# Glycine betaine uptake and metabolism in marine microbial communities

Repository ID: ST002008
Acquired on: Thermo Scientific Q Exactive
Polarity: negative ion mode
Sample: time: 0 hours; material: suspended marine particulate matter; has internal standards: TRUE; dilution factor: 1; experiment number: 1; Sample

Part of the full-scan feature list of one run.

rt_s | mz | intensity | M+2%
1118 | 198.078 | 2.0e5 | -
1118 | 165.077 | 1.8e5 | -
1118 | 173.046 | 1.7e5 | -
1118 | 96.008 | 1.7e5 | -
1118 | 135.055 | 1.7e5 | -
1118 | 110.043 | 1.3e5 | -
1119 | 166.061 | 1.9e5 | -
1119 | 248.922 | 1.3e5 | -
1119 | 315.884 | 1.2e5 | -
1120 | 90.009 | 3.1e5 | -
1120 | 61.027 | 2.5e5 | -
1120 | 60.973 | 1.5e5 | -
1121 | 138.019 | 1.4e5 | -
1121 | 80.010 | 1.1e5 | -
1121 | 60.957 | 3.2e5 | -
1121 | 123.901 | 1.2e5 | -
1123 | 91.021 | 2.1e5 | -
1123 | 96.969 | 1.7e5 | -
1123 | 116.024 | 1.6e5 | -
1123 | 88.003 | 1.5e5 | -
1123 | 72.008 | 1.4e5 | -
1124 | 227.891 | 1.6e5 | -
1126 | 61.004 | 4.5e5 | -
1126 | 60.980 | 2.3e5 | -
1127 | 133.040 | 1.4e5 | -
1127 | 286.889 | 1.4e5 | -
1127 | 101.034 | 1.2e5 | -
1128 | 149.962 | 7.1e4 | -
1130 | 146.071 | 1.4e5 | -
1130 | 129.091 | 1.3e5 | -
1130 | 141.000 | 1.3e5 | -
1131 | 61.027 | 2.5e5 | -
1131 | 115.039 | 1.4e5 | -
1134 | 245.914 | 1.3e5 | -
1134 | 117.018 | 8.8e4 | -
1135 | 60.967 | 8.7e5 | -
1135 | 61.016 | 5.4e5 | -
1136 | 100.003 | 1.3e5 | -
1136 | 89.023 | 1.0e5 | -
1138 | 131.035 | 6.3e5 | -
1138 | 66.009 | 2.7e5 | -
1138 | 65.997 | 2.7e5 | -
1138 | 173.082 | 1.9e5 | -
1138 | 133.040 | 1.6e5 | -
1138 | 244.903 | 1.5e5 | -
1138 | 216.089 | 1.4e5 | -
1138 | 146.035 | 1.3e5 | -
1138 | 256.891 | 1.0e5 | -
1138 | 61.017 | 6.8e5 | -
1138 | 105.935 | 9.6e4 | -
1138 | 123.019 | 8.2e4 | -
1139 | 60.967 | 9.0e5 | -
1139 | 113.034 | 1.3e5 | -
1139 | 94.029 | 1.3e5 | -
1139 | 165.077 | 1.1e5 | -
1139 | 134.071 | 1.1e5 | -
1140 | 166.053 | 9.2e4 | -
1141 | 84.019 | 1.3e5 | -
1141 | 80.010 | 1.1e5 | -
1141 | 236.915 | 1.1e5 | -
1141 | 80.916 | 8.2e4 | -
1142 | 60.869 | 6.4e5 | -
1142 | 110.043 | 1.0e5 | -
1143 | 190.073 | 2.0e5 | -
1143 | 198.078 | 1.9e5 | -
1143 | 78.917 | 8.2e4 | -
1144 | 144.056 | 2.1e5 | -
1144 | 166.061 | 1.3e5 | -
1145 | 61.017 | 3.0e5 | -
1145 | 139.050 | 9.6e4 | -
1147 | 203.928 | 1.4e5 | -
1148 | 188.954 | 2.5e5 | -
1148 | 201.078 | 1.5e5 | -
1148 | 179.057 | 7.5e4 | -
1149 | 61.036 | 2.9e5 | -
1149 | 88.039 | 8.3e4 | -
1150 | 90.009 | 4.2e5 | -
1150 | 100.984 | 3.6e5 | -
1150 | 89.013 | 2.1e5 | -
1150 | 249.970 | 2.1e5 | -
1150 | 165.018 | 1.5e5 | -
1150 | 245.914 | 1.2e5 | -
1151 | 166.053 | 1.2e5 | -
1153 | 150.030 | 1.5e5 | -
1154 | 117.018 | 1.0e5 | -
1154 | 96.969 | 1.8e5 | -
1154 | 172.062 | 1.5e5 | -
1154 | 138.019 | 1.3e5 | -
1155 | 72.008 | 1.7e5 | -
1156 | 132.983 | 3.7e5 | -
1156 | 80.010 | 1.7e5 | -
1157 | 60.869 | 7.0e5 | -
1157 | 304.920 | 7.9e4 | -
1158 | 61.009 | 1.5e5 | -
1158 | 112.998 | 1.1e5 | -
1159 | 88.003 | 1.3e5 | -
1159 | 101.023 | 1.2e5 | -
1161 | 122.035 | 6.9e5 | -
1161 | 118.040 | 6.7e5 | -
1161 | 131.035 | 6.5e5 | -
1161 | 60.980 | 3.3e5 | -
1161 | 116.024 | 2.5e5 | -
1161 | 201.078 | 2.0e5 | -
1161 | 94.029 | 1.7e5 | -
1161 | 119.060 | 1.6e5 | -
1161 | 141.000 | 1.2e5 | -
1161 | 156.056 | 9.9e4 | -
1163 | 123.901 | 1.3e5 | -
1164 | 198.078 | 2.2e5 | -
1165 | 61.001 | 8.6e5 | -
1165 | 172.062 | 2.4e5 | -
1165 | 133.040 | 1.8e5 | -
1165 | 135.055 | 1.5e5 | -
1165 | 178.061 | 1.5e5 | -
1165 | 210.078 | 1.2e5 | -
1166 | 134.035 | 5.7e5 | -
1166 | 131.035 | 5.5e5 | -
1166 | 159.067 | 4.7e5 | -
1166 | 171.067 | 4.0e5 | -
1166 | 157.051 | 3.9e5 | -
1166 | 90.008 | 3.7e5 | -
1166 | 186.078 | 3.7e5 | -
1166 | 93.008 | 2.7e5 | -
1166 | 173.046 | 2.4e5 | -
1166 | 216.089 | 2.0e5 | -
1166 | 146.071 | 2.0e5 | -
1166 | 119.024 | 2.0e5 | -
1166 | 161.046 | 1.9e5 | -
1166 | 184.062 | 1.5e5 | -
1167 | 108.019 | 4.1e5 | -
1167 | 61.027 | 2.9e5 | -
1167 | 152.046 | 1.8e5 | -
1167 | 115.039 | 1.6e5 | -
1167 | 113.034 | 1.6e5 | -
1167 | 84.019 | 1.5e5 | -
1168 | 244.903 | 1.4e5 | -
1168 | 245.914 | 1.4e5 | -
1171 | 198.955 | 1.1e5 | -
1172 | 253.903 | 1.9e5 | -
1172 | 108.038 | 1.2e5 | -
1172 | 161.082 | 1.2e5 | -
1172 | 89.023 | 1.0e5 | -
1173 | 190.974 | 1.8e5 | -
1174 | 133.051 | 5.6e5 | -
1174 | 65.997 | 3.4e5 | -
1174 | 227.890 | 2.1e5 | -
1174 | 72.008 | 1.7e5 | -
1174 | 101.034 | 1.5e5 | -
1175 | 248.922 | 1.4e5 | -
1177 | 61.016 | 7.3e5 | -
1177 | 339.904 | 1.1e5 | -
1178 | 146.035 | 2.2e5 | -
1178 | 134.981 | 9.3e4 | -
1179 | 84.008 | 1.7e5 | -
1180 | 163.062 | 9.0e5 | -
1180 | 92.024 | 8.3e5 | -
1180 | 131.035 | 6.8e5 | -
1180 | 121.051 | 6.8e5 | -
1180 | 159.067 | 5.4e5 | -
1180 | 175.062 | 5.3e5 | -
1180 | 108.019 | 5.3e5 | -
1180 | 189.077 | 5.1e5 | -
1180 | 157.051 | 4.9e5 | -
1180 | 186.078 | 4.3e5 | -
1180 | 110.035 | 4.3e5 | -
1180 | 147.067 | 3.9e5 | -
1180 | 187.062 | 3.6e5 | -
1180 | 149.046 | 3.6e5 | -
1180 | 90.009 | 3.2e5 | -
1180 | 161.046 | 2.9e5 | -
1180 | 166.061 | 2.8e5 | -
1180 | 172.062 | 2.8e5 | -
1180 | 173.082 | 2.8e5 | -
1180 | 164.046 | 2.5e5 | -
1180 | 216.089 | 2.5e5 | -
1180 | 198.078 | 2.3e5 | -
1180 | 146.071 | 2.3e5 | -
1180 | 191.057 | 2.2e5 | -
1180 | 205.073 | 2.0e5 | -
1180 | 140.045 | 1.8e5 | -
1180 | 116.024 | 1.8e5 | -
1180 | 150.030 | 1.7e5 | -
1180 | 123.019 | 1.7e5 | -
1180 | 174.067 | 1.6e5 | -
1180 | 200.093 | 1.6e5 | -
1180 | 135.055 | 1.5e5 | -
1180 | 154.061 | 1.4e5 | -
1180 | 183.067 | 1.3e5 | -
1180 | 151.050 | 1.2e5 | -
1180 | 112.039 | 1.2e5 | -
1180 | 133.059 | 1.1e5 | -
1181 | 201.078 | 1.7e5 | -
1181 | 286.888 | 1.4e5 | -
1181 | 133.984 | 1.0e5 | -
1181 | 159.030 | 9.1e4 | -
1181 | 80.010 | 9.0e4 | -
1182 | 346.877 | 1.1e5 | -
1182 | 129.091 | 9.8e4 | -
1182 | 88.003 | 9.7e4 | -
1183 | 82.029 | 7.1e5 | -
